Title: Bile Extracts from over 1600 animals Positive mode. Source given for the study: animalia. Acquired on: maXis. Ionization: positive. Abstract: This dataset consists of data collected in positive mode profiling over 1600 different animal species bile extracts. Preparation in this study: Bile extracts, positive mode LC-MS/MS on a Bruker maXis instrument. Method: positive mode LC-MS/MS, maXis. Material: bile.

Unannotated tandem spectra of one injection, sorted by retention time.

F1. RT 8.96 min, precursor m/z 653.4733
[237.1481[107] | 277.1749[92] | 317.2071[999] | 318.2104[120] | 319.2146[52] | 333.2047[58] | 335.2156[522] | 336.2163[51] | 359.2534[316] | 360.2624[96] | 361.2726[75] | 377.2661[460] | 650.4971[52] | 651.4603[58] | 651.5009[59] | 653.4725[670]]

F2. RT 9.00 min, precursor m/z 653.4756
[237.1428[394] | 277.1815[89] | 301.2180[81] | 315.1909[160] | 317.2056[970] | 318.2136[246] | 319.2185[417] | 320.2239[65] | 331.1594[54] | 331.1878[46] | 333.2003[414] | 334.2027[100] | 335.2204[206] | 336.2138[48] | 357.2345[181] | 359.2535[468] | 360.2544[52] | 361.2706[160] | 362.2715[59] | 373.2177[69] | 375.2531[75] | 377.2636[712] | 401.2589[44] | 615.4614[64] | 650.4405[48] | 650.5035[115] | 651.4434[86] | 653.4724[999]]

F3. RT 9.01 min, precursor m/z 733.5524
[184.0721[999] | 185.0683[46] | 209.1173[63] | 223.1236[64] | 237.1461[504] | 238.1500[74] | 249.1480[331] | 250.1476[55] | 263.1590[675] | 264.1602[67] | 265.1441[42] | 276.1623[53] | 277.1717[126] | 291.1886[70] | 293.1704[587] | 294.1732[95] | 323.1796[51] | 351.2179[41] | 361.2710[109] | 363.2860[149] | 364.2931[54] | 393.2494[158] | 394.2636[64] | 421.2360[133] | 422.2339[41] | 730.5328[102] | 731.5405[153] | 733.5444[95]]

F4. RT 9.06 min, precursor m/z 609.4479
[283.2630[95] | 317.2080[999] | 318.2090[165] | 606.4781[199] | 607.4767[102] | 609.4486[42]]

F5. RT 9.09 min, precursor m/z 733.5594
[184.0717[619] | 185.0763[64] | 209.1144[268] | 210.1208[47] | 237.1485[123] | 249.1458[603] | 250.1498[64] | 263.1592[431] | 265.1479[47] | 276.1712[72] | 277.1783[158] | 291.1890[96] | 293.1698[161] | 301.2107[53] | 323.1312[79] | 323.1833[999] | 324.1852[204] | 353.2300[57] | 361.2646[152] | 362.2658[50] | 363.2853[67] | 377.2649[55] | 393.2597[295] | 394.2730[50] | 395.2663[97] | 421.2341[76] | 731.5296[99] | 733.5562[153]]

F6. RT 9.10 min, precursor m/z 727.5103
[146.9799[290] | 237.1413[243] | 289.1598[124] | 290.1860[71] | 303.1507[171] | 319.1473[148] | 377.2645[347] | 383.3301[70] | 389.2167[109] | 391.2430[90] | 542.4860[968] | 543.4890[395] | 544.4949[96] | 657.5056[308] | 658.5199[94] | 659.4155[77] | 659.4489[78] | 659.5242[623] | 660.5298[209] | 666.3774[125] | 666.4802[590] | 667.4857[269] | 668.4854[93] | 685.3910[81] | 685.4811[122] | 686.4462[96] | 725.5345[240] | 727.5048[999]]

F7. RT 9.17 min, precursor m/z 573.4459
[96.0921[52] | 97.1023[63] | 111.0810[54] | 125.0961[55] | 177.1231[61] | 195.0974[63] | 200.9516[64] | 249.1103[53] | 253.0832[55] | 253.1348[165] | 277.1902[58] | 277.2134[80] | 291.1556[387] | 292.1593[117] | 293.1271[51] | 293.2188[54] | 299.2000[49] | 307.1752[49] | 317.1222[67] | 317.2049[999] | 318.1986[220] | 319.2213[232] | 529.4216[70] | 531.4001[85] | 571.3829[54] | 571.4296[61] | 571.4656[100] | 573.4539[999]]

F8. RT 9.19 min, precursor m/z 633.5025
[237.1448[209] | 277.1762[332] | 278.1782[60] | 335.2097[60] | 349.2321[139] | 377.2638[999] | 378.2665[242] | 630.4721[56] | 631.4851[297] | 633.5040[679]]

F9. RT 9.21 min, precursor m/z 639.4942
[283.2608[50] | 301.2114[269] | 302.2175[46] | 319.2213[999] | 320.2248[207] | 343.2586[281] | 344.2606[47] | 637.4865[43] | 639.4990[54]]

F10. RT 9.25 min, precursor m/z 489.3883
[187.0317[35] | 216.9260[37] | 321.1396[41] | 345.2794[32] | 421.2364[140] | 447.3486[49] | 486.3934[71] | 487.3459[37] | 487.3912[43] | 489.3895[999]]

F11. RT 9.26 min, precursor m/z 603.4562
[109.1000[10] | 161.1308[9] | 177.0141[21] | 198.9970[18] | 209.1178[17] | 279.1573[31] | 317.2051[19] | 319.2208[76] | 320.2247[30] | 321.2399[19] | 322.2320[10] | 323.1111[10] | 323.1904[86] | 324.1958[27] | 325.2072[114] | 326.1992[22] | 343.1853[27] | 344.1649[12] | 344.2005[17] | 345.2078[14] | 347.2168[45] | 348.2244[18] | 349.2029[13] | 349.2332[38] | 545.3657[10] | 600.4424[13] | 601.4697[124] | 603.4544[999]]

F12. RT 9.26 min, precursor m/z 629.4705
[237.1455[241] | 277.1745[44] | 307.2203[19] | 321.2383[37] | 335.1904[19] | 335.2200[46] | 339.2728[19] | 345.2034[18] | 347.2177[47] | 349.2335[117] | 375.2475[33] | 377.2610[430] | 591.4633[40] | 627.4509[70] | 629.4748[999]]

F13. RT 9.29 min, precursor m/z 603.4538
[279.1637[54] | 317.2070[65] | 319.2257[158] | 320.2145[43] | 320.2365[47] | 323.1931[702] | 324.1978[185] | 325.1248[43] | 325.2102[999] | 326.2136[216] | 333.2299[64] | 343.1811[64] | 344.1826[95] | 347.2175[144] | 348.2210[47] | 349.2344[136] | 445.3617[87] | 545.3683[71] | 600.3796[56] | 600.4380[98] | 601.2982[43] | 601.4457[226] | 601.4811[248] | 603.4572[899]]

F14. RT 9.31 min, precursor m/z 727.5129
[146.9784[133] | 237.1461[313] | 263.1675[120] | 303.1564[320] | 325.2091[128] | 337.1723[300] | 377.2628[324] | 385.2715[374] | 386.2714[135] | 471.3033[204] | 499.3341[301] | 500.3406[143] | 513.3533[999] | 514.3624[334] | 515.3693[115] | 542.4908[286] | 543.4882[187] | 585.3694[401] | 586.3701[108] | 627.3553[153] | 627.4216[885] | 628.4243[388] | 659.5132[278] | 660.5241[139] | 666.4681[186] | 667.4852[109] | 725.5459[218] | 727.5042[261]]

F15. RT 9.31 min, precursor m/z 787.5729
[184.0730[999] | 185.0788[43] | 787.5679[555]]

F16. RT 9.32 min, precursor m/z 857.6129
[146.9824[27] | 226.9489[12] | 253.1133[8] | 275.1249[8] | 277.1838[8] | 325.2173[8] | 337.1620[12] | 359.2530[11] | 375.2441[9] | 377.2401[13] | 377.2700[9] | 420.2462[11] | 421.2052[16] | 421.2360[41] | 505.4084[8] | 535.3127[8] | 542.4875[10] | 543.4432[11] | 666.4901[19] | 725.5596[25] | 790.4854[14] | 790.5463[23] | 796.5646[10] | 854.5935[9] | 855.4916[8] | 855.5436[10] | 855.6077[25] | 857.6130[999]]

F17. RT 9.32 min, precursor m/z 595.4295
[200.9528[70] | 201.0883[999] | 202.0926[247] | 203.0972[74] | 211.0969[86] | 223.1206[71] | 225.0732[115] | 237.1449[367] | 267.1408[63] | 275.1613[314] | 289.1049[63] | 289.1778[736] | 301.2080[107] | 315.1482[96] | 315.1914[571] | 317.1957[79] | 324.2091[109] | 337.1764[497] | 338.1807[78] | 343.1736[137] | 353.2098[89] | 359.2511[95] | 386.2407[78] | 453.3005[281] | 454.3045[72] | 553.3854[99] | 593.4623[148] | 595.4312[830]]

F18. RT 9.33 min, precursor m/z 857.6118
[146.9863[10] | 158.9644[8] | 226.9568[12] | 237.1493[13] | 277.1426[8] | 279.0747[9] | 323.1914[8] | 325.2181[9] | 421.2021[13] | 421.2344[37] | 422.2481[8] | 542.4960[13] | 571.2328[9] | 660.5264[9] | 725.5585[22] | 735.4819[10] | 790.5118[13] | 790.5479[19] | 799.5464[9] | 853.5964[8] | 854.5746[10] | 854.6319[12] | 855.0903[8] | 855.1599[16] | 855.2048[21] | 855.5881[19] | 855.6361[17] | 857.6096[999]]

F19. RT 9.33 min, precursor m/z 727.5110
[146.9792[147] | 237.1435[389] | 238.1493[77] | 263.1578[242] | 303.1604[193] | 307.1518[163] | 319.1536[162] | 375.2574[92] | 377.2675[272] | 385.2695[318] | 389.2227[78] | 391.2498[92] | 471.3027[149] | 499.3406[173] | 513.3557[999] | 514.3570[300] | 542.4830[388] | 543.3138[89] | 543.4951[210] | 585.3740[298] | 586.3804[148] | 627.4242[722] | 628.4265[190] | 659.5266[261] | 660.5231[104] | 666.4787[271] | 667.4849[149] | 725.5344[430]]

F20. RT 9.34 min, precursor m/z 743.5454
[135.0003[12] | 184.0732[92] | 200.9519[14] | 221.0822[8] | 237.1329[10] | 263.1683[8] | 270.9642[9] | 293.2099[9] | 307.1520[17] | 326.2065[11] | 327.1915[13] | 327.2333[27] | 337.1692[17] | 354.2342[10] | 377.2504[9] | 421.2375[27] | 463.2620[8] | 487.3352[8] | 603.5288[9] | 605.4127[9] | 605.5468[10] | 639.4706[8] | 727.5889[9] | 740.5506[22] | 741.4833[8] | 741.5404[23] | 741.5921[24] | 743.5430[999]]

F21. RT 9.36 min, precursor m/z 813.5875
[146.9802[18] | 184.0735[259] | 185.0768[13] | 810.6255[12] | 811.5969[17] | 813.5858[999]]

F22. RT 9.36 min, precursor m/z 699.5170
[184.0738[103] | 237.1443[15] | 299.1821[8] | 317.2092[8] | 349.2199[11] | 349.2463[9] | 359.1527[9] | 369.3621[9] | 373.2034[8] | 373.2372[13] | 377.2341[28] | 379.2149[11] | 392.3128[10] | 409.2563[8] | 417.2467[11] | 421.2219[15] | 560.5009[10] | 561.4931[8] | 573.3683[10] | 631.4255[8] | 633.5073[69] | 634.5120[19] | 635.5188[11] | 657.4705[9] | 696.5063[9] | 697.4348[10] | 697.5191[24] | 699.5186[999]]

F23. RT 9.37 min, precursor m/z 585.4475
[134.9978[43] | 143.0846[49] | 175.1477[51] | 317.2022[60] | 331.2242[999] | 332.2298[254] | 333.2335[271] | 334.2444[56] | 357.2300[52] | 485.3619[43] | 585.4546[798]]

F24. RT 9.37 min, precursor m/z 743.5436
[95.0848[17] | 96.0954[16] | 135.0087[16] | 142.9433[22] | 164.0082[16] | 184.0734[187] | 200.9509[35] | 219.1022[17] | 237.1426[32] | 265.2437[17] | 305.1419[17] | 307.1544[19] | 317.2492[15] | 369.3443[16] | 376.2548[20] | 377.2702[27] | 389.2376[17] | 413.3287[36] | 414.3373[20] | 421.2325[81] | 422.2492[17] | 603.5477[18] | 605.5556[34] | 606.5389[24] | 673.4982[15] | 683.4897[18] | 741.5316[40] | 743.5432[999]]

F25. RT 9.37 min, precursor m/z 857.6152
[146.9785[68] | 161.0692[24] | 184.0637[29] | 235.1210[32] | 237.1566[24] | 279.1668[27] | 301.0645[22] | 377.2704[44] | 417.2714[25] | 421.2314[34] | 565.3777[24] | 633.4933[57] | 666.4833[43] | 790.5234[45] | 793.5746[24] | 795.5674[31] | 796.6023[28] | 799.5383[28] | 853.6163[23] | 854.5476[23] | 854.6340[27] | 854.6694[44] | 855.0958[30] | 855.2191[193] | 855.5729[27] | 855.6569[53] | 856.0562[27] | 857.6160[999]]

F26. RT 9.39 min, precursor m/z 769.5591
[120.9646[6] | 164.0091[14] | 184.0712[44] | 226.9521[7] | 605.5345[6] | 627.5281[5] | 633.5008[18] | 634.5024[9] | 767.5472[7] | 769.5565[999]]

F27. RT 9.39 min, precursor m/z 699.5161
[184.0724[117] | 197.0745[8] | 237.1468[9] | 251.1261[8] | 321.1430[16] | 339.2845[8] | 349.2408[9] | 373.2339[21] | 377.2280[15] | 377.2654[22] | 407.2401[9] | 421.2232[24] | 560.5004[165] | 561.4271[10] | 561.4943[48] | 562.5170[11] | 567.4434[10] | 573.3636[8] | 629.4778[11] | 633.4377[26] | 633.5030[136] | 634.3923[8] | 634.5008[35] | 635.5143[9] | 657.4819[8] | 696.4947[12] | 697.5104[36] | 699.5172[999]]

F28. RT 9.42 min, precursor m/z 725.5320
[377.2582[6] | 542.4382[5] | 542.4924[21] | 543.4937[8] | 659.5204[35] | 660.5315[10] | 661.5379[7] | 666.4857[12] | 725.5306[999]]

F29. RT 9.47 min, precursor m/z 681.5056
[275.1260[5] | 396.2875[6] | 397.2343[8] | 555.3683[9] | 556.3713[5] | 615.4916[10] | 679.4781[11] | 681.5046[999]]

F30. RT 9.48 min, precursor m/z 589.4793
[121.0990[49] | 135.0048[34] | 190.9311[33] | 204.0034[32] | 216.9245[35] | 221.0454[61] | 226.9450[33] | 249.9125[34] | 291.2053[54] | 293.2040[35] | 301.1238[32] | 305.2093[148] | 306.2091[40] | 330.2013[33] | 331.1917[70] | 332.2631[41] | 333.1626[46] | 333.2362[317] | 334.2000[49] | 334.2366[94] | 335.2388[39] | 335.2559[56] | 361.2736[55] | 586.4613[82] | 587.4471[151] | 587.4736[154] | 587.5532[39] | 589.4740[999]]

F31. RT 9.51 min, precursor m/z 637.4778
[209.1080[13] | 211.0874[13] | 253.1388[58] | 271.1141[16] | 277.1781[16] | 283.2662[22] | 311.2084[13] | 311.2810[25] | 317.1757[18] | 317.2087[29] | 319.2220[168] | 320.1771[13] | 320.2294[15] | 349.2303[20] | 350.2349[31] | 351.2314[13] | 357.2294[34] | 359.2467[22] | 361.2396[18] | 361.2686[54] | 377.2678[20] | 378.2724[44] | 633.5023[34] | 634.4177[13] | 634.5077[149] | 635.4001[13] | 635.4923[53] | 637.4786[999]]

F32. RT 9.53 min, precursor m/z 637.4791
[209.1087[12] | 253.1401[25] | 271.1110[19] | 279.2346[12] | 283.2641[32] | 311.2857[30] | 317.2101[21] | 318.2159[12] | 319.2246[63] | 320.2276[11] | 349.2273[21] | 350.2404[28] | 357.2105[11] | 357.2419[34] | 359.2642[19] | 361.2683[27] | 377.2652[19] | 378.2759[22] | 379.2664[11] | 511.2997[10] | 511.3441[13] | 512.3285[10] | 633.5011[19] | 634.4064[21] | 634.4998[78] | 635.4567[30] | 635.5142[35] | 637.4767[999]]

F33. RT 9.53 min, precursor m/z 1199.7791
[226.9537[18] | 290.1700[15] | 520.8528[16] | 527.2793[17] | 615.5184[16] | 633.9492[15] | 698.3866[17] | 723.5207[21] | 729.3096[16] | 785.3628[17] | 1197.7338[57] | 1199.7761[999]]

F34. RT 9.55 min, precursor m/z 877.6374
[146.9818[47] | 226.9516[26] | 284.2621[9] | 323.1972[11] | 325.2138[28] | 326.2116[10] | 327.2249[23] | 467.2603[8] | 606.5534[10] | 623.4960[28] | 624.4642[11] | 624.4999[9] | 625.4996[12] | 747.4884[17] | 749.5062[12] | 750.5171[8] | 751.5430[10] | 752.4531[8] | 806.5775[26] | 807.5535[19] | 808.5917[16] | 809.5983[8] | 812.5940[10] | 873.6318[11] | 874.6298[11] | 875.5500[12] | 875.6304[18] | 877.6397[999]]

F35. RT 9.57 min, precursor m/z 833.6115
[109.1010[11] | 146.9817[96] | 158.9642[11] | 184.0679[26] | 226.9489[22] | 283.2554[8] | 284.2590[8] | 341.2999[16] | 421.2206[11] | 422.2216[7] | 507.3195[7] | 627.5056[10] | 629.5412[15] | 649.4149[7] | 649.5209[74] | 650.5263[21] | 651.4207[8] | 651.5355[50] | 652.5021[20] | 773.5119[34] | 774.5027[12] | 775.5089[24] | 776.5330[13] | 777.5469[8] | 829.6136[16] | 831.5646[19] | 831.6287[21] | 833.6117[999]]

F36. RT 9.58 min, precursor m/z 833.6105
[146.9803[58] | 184.0679[10] | 226.9116[7] | 226.9519[17] | 263.1658[6] | 283.2670[7] | 284.2625[9] | 341.3051[17] | 627.4511[6] | 627.5251[11] | 628.5259[9] | 629.5060[9] | 629.5635[12] | 649.3600[7] | 649.4882[36] | 649.5197[32] | 650.4513[7] | 650.5220[19] | 651.5176[36] | 652.5389[18] | 653.5185[7] | 773.5123[27] | 774.5158[17] | 775.5236[22] | 830.5670[7] | 830.6371[9] | 831.6321[12] | 833.6126[999]]

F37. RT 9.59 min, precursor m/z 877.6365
[146.9806[70] | 226.9553[23] | 237.1481[24] | 247.2173[19] | 309.2623[23] | 323.1967[77] | 325.2055[29] | 327.2233[80] | 328.2187[21] | 365.1092[20] | 605.5461[22] | 623.5015[36] | 625.5191[34] | 627.4566[19] | 627.5376[36] | 628.5069[22] | 747.4972[19] | 749.5135[23] | 806.5733[33] | 807.5458[27] | 808.5257[20] | 808.5739[36] | 809.6060[25] | 810.5770[41] | 810.6207[22] | 811.6221[20] | 874.6378[25] | 877.6390[999]]

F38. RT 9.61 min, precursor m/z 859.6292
[146.9805[10] | 158.9675[11] | 216.9261[6] | 226.9561[5] | 309.2864[7] | 310.2830[6] | 317.2152[5] | 323.1928[6] | 365.1409[10] | 657.5090[5] | 661.5494[5] | 666.4870[9] | 725.5648[7] | 733.5371[8] | 735.4872[6] | 737.5632[5] | 789.5745[7] | 790.5333[15] | 791.5201[6] | 791.5916[6] | 794.5905[10] | 857.6172[12] | 859.6291[999]]

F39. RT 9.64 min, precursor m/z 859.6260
[146.9843[6] | 216.9228[6] | 226.9429[11] | 309.2668[7] | 310.2607[6] | 328.2292[5] | 421.2279[8] | 587.4493[5] | 666.4689[8] | 725.5539[6] | 735.5389[5] | 789.5853[5] | 790.5045[6] | 790.5771[7] | 791.5468[6] | 794.5524[7] | 857.5891[6] | 857.6282[15] | 859.6257[999]]

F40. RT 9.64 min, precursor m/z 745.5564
[184.0720[35] | 200.9450[6] | 323.1982[9] | 324.1965[9] | 327.2220[5] | 421.2341[10] | 742.5656[6] | 743.4097[5] | 743.4589[9] | 743.5546[19] | 745.5572[999]]

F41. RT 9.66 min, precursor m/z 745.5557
[184.0697[16] | 323.1880[6] | 421.2371[8] | 605.5551[6] | 743.5520[9] | 743.5806[10] | 745.5565[999]]

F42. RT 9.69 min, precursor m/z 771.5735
[184.0730[46] | 226.9541[9] | 769.5623[15] | 771.5739[999]]

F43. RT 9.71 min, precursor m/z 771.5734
[184.0738[33] | 226.9507[7] | 771.5725[999]]

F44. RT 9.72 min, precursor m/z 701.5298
[184.0736[19] | 698.5411[5] | 699.5297[9] | 701.5300[999]]

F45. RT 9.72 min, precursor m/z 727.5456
[542.4901[10] | 661.5359[6] | 725.5376[15] | 727.5450[999]]

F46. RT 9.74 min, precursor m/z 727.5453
[727.5471[999]]

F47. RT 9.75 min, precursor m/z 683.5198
[216.9189[12] | 226.9487[6] | 261.1488[6] | 263.1683[7] | 275.1261[14] | 291.1582[5] | 303.1116[5] | 303.1583[18] | 319.1906[7] | 331.1933[5] | 331.2251[11] | 377.2687[5] | 399.2488[5] | 401.2625[6] | 421.2277[9] | 422.2328[7] | 613.4717[17] | 614.4534[11] | 614.4879[13] | 615.4593[8] | 615.5034[8] | 617.5021[30] | 618.5054[9] | 681.5004[35] | 683.5192[999]]

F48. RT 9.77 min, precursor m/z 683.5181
[275.1216[10] | 303.1546[6] | 557.3773[12] | 613.4835[11] | 614.4774[5] | 617.5101[14] | 618.5130[5] | 681.5034[20] | 683.5175[999]]

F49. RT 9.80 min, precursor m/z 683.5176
[557.3806[7] | 617.5057[10] | 681.4994[7] | 683.5178[999]]

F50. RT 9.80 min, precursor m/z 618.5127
[209.0752[77] | 319.2181[57] | 321.2358[50] | 333.2373[324] | 334.2367[91] | 335.2527[117] | 337.1802[34] | 339.1864[31] | 339.2315[64] | 359.2550[38] | 361.2672[630] | 362.2675[128] | 363.2781[46] | 421.2342[41] | 455.9778[34] | 539.9995[77] | 573.4514[29] | 575.4208[43] | 575.4617[127] | 576.4651[43] | 615.1441[32] | 615.4912[581] | 616.1065[36] | 616.1315[44] | 616.1691[37] | 616.3966[49] | 616.4983[373] | 618.5114[999]]

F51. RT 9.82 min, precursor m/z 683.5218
[557.3774[7] | 617.5154[10] | 681.5034[6] | 683.5211[999]]
